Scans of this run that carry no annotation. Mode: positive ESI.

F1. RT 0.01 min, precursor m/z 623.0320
#m/e	I
245.9197	4
269.9211	4
274.9171	4
287.9334	5
289.9281	7
291.9214	4
329.9461	6
331.9424	14
351.9496	8
353.9446	5
373.9543	4
393.9631	19
395.9590	4
413.9702	15
415.9648	12
455.9814	19
457.9741	6
475.9895	20
477.9848	40
478.9863	5
540.0034	91
541.0048	10
558.0146	36
559.0160	4
623.0323	100

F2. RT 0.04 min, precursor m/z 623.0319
#m/e	I
125.9594	4
287.9326	5
289.9294	7
290.9127	4
291.9243	5
311.9356	4
331.9429	11
333.9383	5
351.9504	8
353.9444	4
373.9554	5
393.9621	18
395.9580	4
413.9696	14
415.9652	12
455.9820	18
457.9760	6
475.9882	21
477.9837	38
478.9769	4
540.0038	99
541.0042	12
558.0148	33
559.0217	4
623.0317	100

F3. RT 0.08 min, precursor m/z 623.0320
#m/e	I
125.9605	4
245.9188	4
269.9209	4
287.9325	4
289.9294	9
290.9132	4
291.9243	4
309.9393	5
329.9458	4
331.9413	10
333.9383	4
351.9487	9
352.9341	4
353.9448	5
391.9679	4
393.9619	19
395.9586	4
413.9689	16
415.9653	15
455.9814	18
457.9780	6
475.9879	22
477.9835	42
478.9838	5
540.0036	100
541.0051	14
558.0149	33
559.0212	4
623.0323	96

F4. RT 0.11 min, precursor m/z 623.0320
#m/e	I
245.9194	3
287.9326	4
289.9286	5
290.9128	4
291.9234	3
331.9422	13
351.9502	8
352.9349	3
353.9457	5
373.9551	4
393.9634	20
395.9594	5
413.9683	14
415.9641	11
455.9821	17
457.9753	5
475.9883	21
477.9839	36
540.0034	90
541.0060	12
558.0146	29
559.0189	4
623.0312	100

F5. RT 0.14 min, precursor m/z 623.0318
#m/e	I
269.9222	4
274.9170	5
287.9335	5
289.9274	7
291.9250	4
311.9340	4
329.9456	5
331.9428	12
333.9377	4
351.9491	10
352.9332	4
353.9449	4
373.9564	4
393.9616	22
395.9585	4
413.9678	14
415.9652	13
455.9821	23
457.9791	7
475.9876	23
477.9844	35
478.9814	5
540.0035	99
541.0059	12
558.0150	33
623.0315	100

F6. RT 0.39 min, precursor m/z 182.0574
#m/e	I
76.9999	7
91.0180	100
92.0204	10
95.0138	55
96.0173	11
97.0295	3
103.0197	6
105.0126	3
107.0155	25
109.0304	12
118.0333	4
119.0178	46
123.0125	28
124.0168	3
136.0461	64
136.9218	4
137.0013	3

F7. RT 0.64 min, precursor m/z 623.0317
#m/e	I
125.9608	4
269.9210	6
287.9344	4
289.9291	7
290.9137	5
291.9247	3
309.9396	3
311.9332	3
329.9483	4
331.9418	13
351.9484	10
353.9454	5
373.9546	4
393.9615	20
395.9583	4
413.9677	14
415.9637	14
455.9812	18
457.9762	7
475.9881	21
477.9853	37
478.9789	4
540.0035	96
541.0066	12
558.0146	35
559.0172	5
623.0316	100

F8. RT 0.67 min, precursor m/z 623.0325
#m/e	I
125.9602	4
269.9218	3
274.9160	3
287.9330	4
289.9299	5
290.9130	4
291.9237	4
329.9462	4
331.9425	10
333.9389	4
351.9500	8
353.9463	4
393.9630	21
395.9594	4
413.9691	12
415.9650	12
455.9816	19
457.9753	5
475.9889	22
477.9841	35
478.9851	4
540.0036	87
541.0065	12
558.0143	31
623.0317	100

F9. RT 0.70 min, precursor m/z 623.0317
#m/e	I
204.9516	3
247.9151	4
287.9331	4
289.9296	7
290.9142	4
291.9240	5
329.9476	4
331.9419	13
351.9500	7
353.9443	3
373.9543	4
393.9625	21
395.9561	5
413.9693	13
415.9657	13
455.9825	20
457.9781	6
475.9890	23
477.9846	37
478.9828	4
540.0035	100
541.0065	12
558.0145	34
559.0181	4
623.0319	97

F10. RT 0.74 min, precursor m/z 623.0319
#m/e	I
269.9207	4
287.9325	5
289.9278	7
290.9124	5
291.9244	4
329.9455	4
331.9424	12
333.9357	4
351.9495	7
353.9463	6
373.9535	4
393.9617	23
395.9579	4
413.9687	13
415.9651	13
455.9812	19
457.9785	6
475.9880	20
477.9840	33
478.9867	5
540.0032	100
541.0059	12
558.0146	34
559.0169	5
623.0321	99

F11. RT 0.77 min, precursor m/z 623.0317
#m/e	I
125.9602	5
247.9144	4
269.9202	5
287.9325	4
289.9279	7
291.9252	4
329.9472	4
331.9418	11
351.9486	8
353.9445	5
393.9612	19
413.9687	13
415.9655	13
455.9827	17
457.9780	6
475.9885	22
477.9839	37
478.9843	5
540.0031	90
541.0070	12
558.0142	35
623.0328	100

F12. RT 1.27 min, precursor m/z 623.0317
#m/e	I
287.9332	5
289.9287	6
290.9147	5
291.9248	3
311.9345	4
329.9476	5
331.9422	11
351.9505	10
353.9445	5
373.9558	4
391.9684	4
393.9618	20
395.9599	4
413.9688	13
415.9660	12
455.9815	19
457.9784	6
475.9885	23
477.9848	39
478.9814	4
540.0037	93
541.0056	12
558.0151	31
559.0188	4
623.0322	100

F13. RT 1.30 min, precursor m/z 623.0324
#m/e	I
125.9601	3
269.9214	4
287.9334	5
289.9293	8
290.9127	4
329.9453	4
331.9422	13
351.9504	7
353.9442	5
373.9532	4
393.9634	22
411.9739	4
413.9694	15
415.9654	13
416.9543	4
455.9832	18
457.9778	6
475.9872	23
477.9843	34
478.9868	4
540.0034	98
541.0066	12
558.0145	32
559.0182	4
623.0318	100

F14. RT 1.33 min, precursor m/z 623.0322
#m/e	I
125.9606	4
269.9211	4
289.9288	8
290.9127	4
291.9257	3
309.9387	4
311.9356	3
329.9468	4
331.9426	12
351.9506	8
353.9457	5
373.9539	4
393.9619	19
413.9684	13
415.9652	12
455.9816	19
457.9765	7
475.9875	23
477.9848	39
478.9817	4
540.0034	99
541.0057	13
558.0148	33
559.0182	5
623.0319	100

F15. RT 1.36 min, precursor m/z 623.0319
#m/e	I
269.9220	4
287.9324	4
289.9288	6
290.9131	5
329.9440	4
331.9414	11
351.9491	9
353.9442	5
373.9525	5
393.9626	21
413.9693	13
415.9642	16
455.9821	19
457.9765	6
475.9883	24
477.9840	37
478.9848	4
540.0030	99
541.0043	10
558.0139	36
559.0174	5
623.0313	100

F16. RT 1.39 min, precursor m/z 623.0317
#m/e	I
245.9197	4
269.9197	4
287.9315	6
289.9291	7
290.9128	4
291.9240	5
331.9405	11
351.9500	9
353.9445	4
373.9538	4
393.9614	22
395.9558	5
413.9692	14
415.9644	16
455.9819	20
457.9755	6
475.9879	23
477.9835	37
478.9792	4
540.0033	99
541.0064	11
558.0141	34
559.0175	4
623.0322	100

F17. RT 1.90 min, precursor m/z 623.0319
#m/e	I
125.9599	4
269.9209	4
287.9331	6
289.9289	5
291.9242	5
329.9469	5
331.9420	12
351.9487	9
353.9443	5
373.9546	4
393.9617	24
395.9569	5
413.9681	16
415.9659	13
455.9820	21
457.9798	6
475.9890	23
477.9837	36
478.9814	6
540.0026	97
541.0062	12
558.0144	33
559.0192	4
623.0318	100

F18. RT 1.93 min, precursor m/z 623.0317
#m/e	I
125.9608	4
269.9204	4
274.9165	4
287.9346	4
289.9268	7
291.9230	4
309.9386	4
329.9460	4
331.9420	10
351.9482	9
353.9443	4
393.9615	23
395.9576	4
411.9739	4
413.9683	13
415.9656	13
455.9821	18
457.9749	7
475.9877	22
477.9846	41
478.9872	4
540.0029	100
541.0069	12
558.0151	34
559.0175	4
623.0327	99

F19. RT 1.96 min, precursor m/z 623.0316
#m/e	I
125.9600	3
269.9212	5
287.9326	5
289.9271	6
290.9123	4
291.9250	4
329.9468	3
331.9418	13
333.9382	5
351.9493	9
352.9349	4
353.9428	4
373.9539	4
393.9611	25
395.9604	4
413.9700	15
415.9650	14
455.9814	18
457.9789	7
475.9884	23
477.9836	33
478.9838	4
540.0039	98
541.0061	12
558.0143	31
559.0134	5
623.0321	100

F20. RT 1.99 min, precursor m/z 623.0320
#m/e	I
245.9200	4
247.9166	4
269.9217	4
287.9328	4
289.9297	6
290.9108	4
291.9238	4
309.9388	4
311.9348	3
329.9464	5
331.9410	11
333.9380	5
351.9501	6
352.9317	3
353.9438	4
373.9560	3
391.9630	4
393.9616	23
413.9685	13
415.9656	15
455.9817	18
457.9777	6
475.9891	21
477.9845	37
478.9835	6
540.0033	94
541.0081	11
558.0151	30
559.0175	5
623.0324	100

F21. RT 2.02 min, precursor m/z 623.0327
#m/e	I
269.9213	4
287.9323	4
289.9290	7
290.9129	5
291.9235	4
311.9357	4
331.9422	13
333.9382	5
351.9508	9
353.9444	5
373.9573	4
393.9621	22
395.9591	4
413.9699	14
415.9665	12
455.9819	19
457.9759	5
475.9889	26
477.9839	39
478.9864	5
540.0034	95
541.0070	13
558.0148	34
559.0162	5
623.0327	100

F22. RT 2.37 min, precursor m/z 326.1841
#m/e	I
97.0282	6
119.0537	6
125.0298	10
132.0345	11
139.0451	38
140.0470	5
145.0770	9
146.0526	25
159.0883	8
163.0848	6
177.1035	20
181.0979	10
195.1158	100
196.1205	11

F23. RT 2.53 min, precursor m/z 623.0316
#m/e	I
125.9602	5
287.9316	4
289.9305	7
290.9141	4
309.9398	4
311.9367	4
329.9464	5
331.9410	12
351.9512	6
353.9443	5
373.9549	4
393.9615	21
395.9598	5
413.9692	17
415.9643	13
455.9819	22
457.9780	7
475.9876	26
476.9905	3
477.9847	36
478.9863	4
540.0031	100
541.0057	15
558.0136	34
559.0191	4
602.0255	4
623.0315	97

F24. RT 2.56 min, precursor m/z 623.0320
#m/e	I
245.9179	3
269.9223	4
287.9312	4
289.9300	6
290.9137	4
291.9250	4
329.9455	4
331.9403	8
351.9518	6
353.9464	4
391.9637	4
393.9613	20
395.9539	5
413.9698	13
415.9628	13
455.9802	16
457.9788	6
475.9886	22
477.9845	31
478.9820	4
540.0035	92
541.0046	9
558.0135	29
559.0170	4
623.0316	100

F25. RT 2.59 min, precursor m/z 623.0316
#m/e	I
269.9222	4
287.9327	4
289.9294	7
290.9122	4
291.9236	4
329.9440	4
331.9425	11
333.9394	3
351.9492	6
352.9322	4
353.9438	5
373.9541	5
393.9623	22
413.9690	16
415.9657	13
455.9811	18
457.9788	5
475.9895	23
477.9857	39
478.9798	4
540.0033	99
541.0056	11
558.0149	30
559.0184	3
623.0326	100

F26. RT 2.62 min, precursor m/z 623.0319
#m/e	I
245.9202	3
287.9309	4
289.9283	6
291.9194	5
311.9363	3
329.9476	4
331.9414	13
333.9374	4
351.9488	9
353.9417	6
393.9620	21
395.9571	6
411.9727	3
413.9695	14
415.9635	14
455.9815	19
457.9768	6
475.9879	22
477.9841	37
540.0029	93
541.0055	10
558.0144	38
623.0312	100

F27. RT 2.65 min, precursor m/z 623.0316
#m/e	I
204.9524	3
245.9191	4
287.9344	5
289.9266	7
290.9131	4
291.9240	3
309.9398	4
329.9464	4
331.9417	10
349.9565	4
351.9502	9
353.9459	5
371.9578	4
373.9536	6
393.9613	22
395.9530	3
413.9689	15
415.9656	14
455.9829	18
457.9798	6
475.9888	18
477.9846	37
478.9874	4
540.0036	90
541.0066	11
558.0143	31
559.0147	5
623.0323	100

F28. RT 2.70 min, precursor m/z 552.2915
#m/e	I
104.0740	16
128.0080	4
141.0260	4
155.0588	4
184.0496	100
185.0549	6
232.0290	4
364.2188	3
441.8281	3
534.2882	4
550.3375	5
552.2894	10

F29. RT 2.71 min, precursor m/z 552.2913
#m/e	I
86.0594	4
104.0731	26
124.9670	4
137.0278	3
184.0496	100
534.2801	5
552.2924	17

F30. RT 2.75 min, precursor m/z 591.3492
#m/e	I
233.1133	10
278.1748	100
279.1781	18

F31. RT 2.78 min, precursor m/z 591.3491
#m/e	I
184.0495	3
233.1140	11
278.1751	100
279.1779	21

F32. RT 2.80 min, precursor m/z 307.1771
#m/e	I
67.0119	4
81.0325	5
93.0354	5
107.0146	4
107.0531	5
109.0327	23
109.0678	100
110.0714	13
111.0473	4
119.0521	4
121.0681	4
127.0065	4
128.0838	4
137.0297	22
137.0664	8
151.0479	7
153.0319	5
191.0436	4

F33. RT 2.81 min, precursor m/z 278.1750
#m/e	I
84.0427	6
91.0181	57
92.0210	3
103.0198	6
105.0355	57
106.0392	7
115.0229	15
117.0376	67
118.0404	3
129.0393	30
141.0419	12
153.0430	8
154.0485	3
155.0343	5
155.0590	45
178.0543	30
179.0609	40
180.0638	7
190.0535	10
191.0623	100
192.0674	33
193.0768	11
202.0550	5
203.0637	42
204.0713	30
205.0791	54
206.0817	9
207.0939	3
216.0738	3
217.0798	19
218.0883	73
219.0900	6
231.0983	4
233.1129	66
234.1178	9
278.1747	23

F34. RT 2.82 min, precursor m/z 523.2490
#m/e	I
104.0721	11
137.0272	6
184.0496	40
277.0846	5
277.1651	13
331.0917	9
521.2308	9
523.2465	100

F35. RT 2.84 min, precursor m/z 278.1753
#m/e	I
84.0455	3
91.0184	30
105.0358	41
106.0400	6
115.0217	21
117.0378	58
118.0403	4
123.0473	3
128.0317	10
129.0385	16
141.0400	9
153.0406	6
154.0434	4
155.0591	40
156.0635	3
167.0591	4
178.0556	24
179.0608	30
180.0665	6
190.0546	7
191.0635	100
192.0690	26
193.0741	16
202.0588	3
203.0622	30
204.0723	35
205.0789	43
206.0831	13
207.0950	4
216.0716	8
217.0796	7
218.0884	59
219.0907	12
233.1130	49
234.1177	8
278.1747	30

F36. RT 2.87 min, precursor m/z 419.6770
#m/e	I
95.0249	3
111.0490	4
121.0648	4
127.0025	100
128.0048	7
137.0679	3
139.0027	18
141.0171	5
147.0892	5
184.0480	5
257.0779	3

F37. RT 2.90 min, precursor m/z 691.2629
#m/e	I
184.0485	3
513.1769	6
514.1776	4
515.1789	3
521.4578	2
522.4556	1
523.1530	1
526.1841	1
527.1870	2
528.1888	2
555.1885	2
556.1942	1
557.1892	1
568.1962	1
569.2065	1
573.1950	1
574.2037	1
600.2194	5
601.2256	5
602.2289	2
603.2292	1
605.2245	1
614.2317	3
615.2407	2
632.2408	2
659.2350	7
660.2418	14
661.2451	10
662.2484	5
673.2538	8
674.2536	4
675.2496	3
676.2449	2
677.2426	1
689.3380	3
691.2623	100

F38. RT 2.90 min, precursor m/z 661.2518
#m/e	I
184.0499	15
293.1714	4
531.2249	4
559.2172	34
560.2188	13
561.2144	6
562.2245	7
587.2162	8
588.2205	4
589.2166	3
619.2419	100
620.2449	45
621.2411	19
622.2458	8
643.2363	5
661.2535	23

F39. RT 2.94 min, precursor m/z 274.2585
#m/e	I
85.0660	5
88.0393	15
102.0550	5
105.0355	4
106.0529	13
156.0666	4
159.0902	4
230.2341	6
256.2490	15
257.2457	5
274.2588	100

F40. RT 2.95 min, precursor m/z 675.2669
#m/e	I
184.0492	1
497.1793	4
498.1807	2
499.1869	1
511.1948	1
515.1898	1
556.1930	2
557.2004	3
558.2055	1
616.2179	3
617.2220	1
630.2299	1
643.2414	16
644.2466	30
645.2503	16
646.2504	7
647.2543	2
657.2573	19
658.2595	9
659.2577	4
660.2584	1
675.2681	100

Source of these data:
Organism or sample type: Pseudo-nitzschia multistriata
Acquired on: impact HD
Material: cells (endometabolome)
Project: Pseudo-nitzschia multistriata
